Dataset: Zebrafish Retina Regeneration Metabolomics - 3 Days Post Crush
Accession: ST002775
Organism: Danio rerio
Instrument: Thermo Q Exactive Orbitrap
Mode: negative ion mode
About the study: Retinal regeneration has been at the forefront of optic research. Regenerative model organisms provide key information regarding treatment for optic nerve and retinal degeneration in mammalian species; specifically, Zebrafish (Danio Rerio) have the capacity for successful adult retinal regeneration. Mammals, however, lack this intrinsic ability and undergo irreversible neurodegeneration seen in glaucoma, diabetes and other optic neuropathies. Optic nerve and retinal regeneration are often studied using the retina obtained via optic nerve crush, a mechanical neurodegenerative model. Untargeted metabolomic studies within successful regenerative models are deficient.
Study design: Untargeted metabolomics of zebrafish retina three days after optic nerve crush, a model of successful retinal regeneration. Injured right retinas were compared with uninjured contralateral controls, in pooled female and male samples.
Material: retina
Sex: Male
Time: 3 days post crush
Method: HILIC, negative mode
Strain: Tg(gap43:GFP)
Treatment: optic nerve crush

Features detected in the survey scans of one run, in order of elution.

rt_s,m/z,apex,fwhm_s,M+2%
293,223.040,1.7e5,4,-
293,165.019,1.7e5,17,-
293,228.994,1.3e5,15,-
293,187.038,9.1e4,4,-
294,151.061,1.7e5,6,-
294,307.048,1.3e5,9,-
294,306.050,1.1e5,10,-
295,277.006,6.3e5,9,-
295,212.090,3.4e5,9,-
295,292.947,1.2e5,16,-
295,288.077,1.1e5,12,-
295,445.206,9.8e4,5,-
295,228.065,9.1e4,8,-
295,314.928,8.5e4,7,-
295,278.005,6.7e4,8,-
295,196.047,6.7e4,4,-
296,156.990,1.0e6,10,-
296,293.209,3.9e5,5,-
296,147.066,3.1e5,12,-
296,198.090,2.5e5,6,-
296,304.053,2.0e5,8,-
296,226.075,1.6e5,13,-
296,201.025,1.5e5,21,-
296,199.028,1.5e5,9,-
296,333.214,1.4e5,6,-
296,299.007,1.3e5,10,-
296,339.074,1.2e5,7,-
296,241.075,7.3e4,7,-
297,324.131,8.7e5,4,-
297,232.979,7.4e5,16,-
297,220.083,5.6e5,5,-
297,154.062,5.2e5,14,-
297,173.957,4.4e5,17,-
297,154.947,3.6e5,17,-
297,196.994,2.7e5,8,-
297,280.104,2.2e5,5,-
297,251.104,1.9e5,7,-
297,105.018,1.8e5,20,-
297,310.115,1.6e5,5,-
297,263.098,1.4e5,5,-
297,185.043,1.3e5,9,-
297,351.178,1.2e5,4,-
297,127.039,1.0e5,88,-
297,266.162,1.0e5,5,-
297,200.087,8.3e4,6,-
297,225.109,7.6e4,4,-
298,182.049,8.5e5,4,-
298,208.119,7.6e5,7,-
298,305.100,4.1e5,6,-
298,133.013,3.4e5,20,-
298,175.024,1.3e5,21,-
298,254.962,1.2e5,14,-
299,283.079,7.7e5,6,-
299,256.060,7.4e5,8,33
299,203.020,3.9e5,37,-
299,236.953,3.7e5,10,-
299,290.946,2.3e5,4,-
299,208.986,1.1e5,7,-
299,143.991,7.9e4,12,-
299,338.019,7.8e4,8,-
299,258.026,7.2e4,29,-
300,144.923,1.3e6,5,-
300,116.920,4.8e5,5,-
300,299.229,3.3e5,5,-
300,202.987,3.2e5,8,-
300,132.923,3.0e5,5,-
300,113.925,2.2e5,5,-
300,145.923,1.5e5,5,-
300,142.975,1.2e5,12,-
300,116.972,1.1e5,15,-
300,117.918,1.0e5,5,-
301,105.018,7.2e5,6,-
301,174.954,2.9e5,19,-
301,91.003,2.8e5,5,-
301,218.963,1.1e5,6,-
301,357.198,1.0e5,6,-
301,221.958,9.3e4,8,-
301,221.085,9.0e4,9,-
301,220.960,8.2e4,7,-
302,210.932,6.8e5,8,-
302,204.095,3.1e5,5,-
302,209.934,2.1e5,7,-
302,240.871,1.5e5,24,-
302,194.066,1.3e5,6,-
302,238.870,1.1e5,9,-
302,280.082,7.8e4,4,-
302,467.256,7.8e4,4,-
302,220.069,7.2e4,4,-
302,254.035,7.0e4,4,-
303,310.074,1.1e6,7,33
303,281.100,8.3e5,5,-
303,318.029,8.0e5,5,-
303,294.098,7.4e5,6,-
303,127.000,6.1e5,16,-
303,389.164,5.2e5,6,-
303,286.913,5.2e5,7,-
303,392.070,5.0e5,5,-
303,390.162,5.0e5,6,-
303,234.085,4.2e5,7,-
303,254.081,4.1e5,5,-
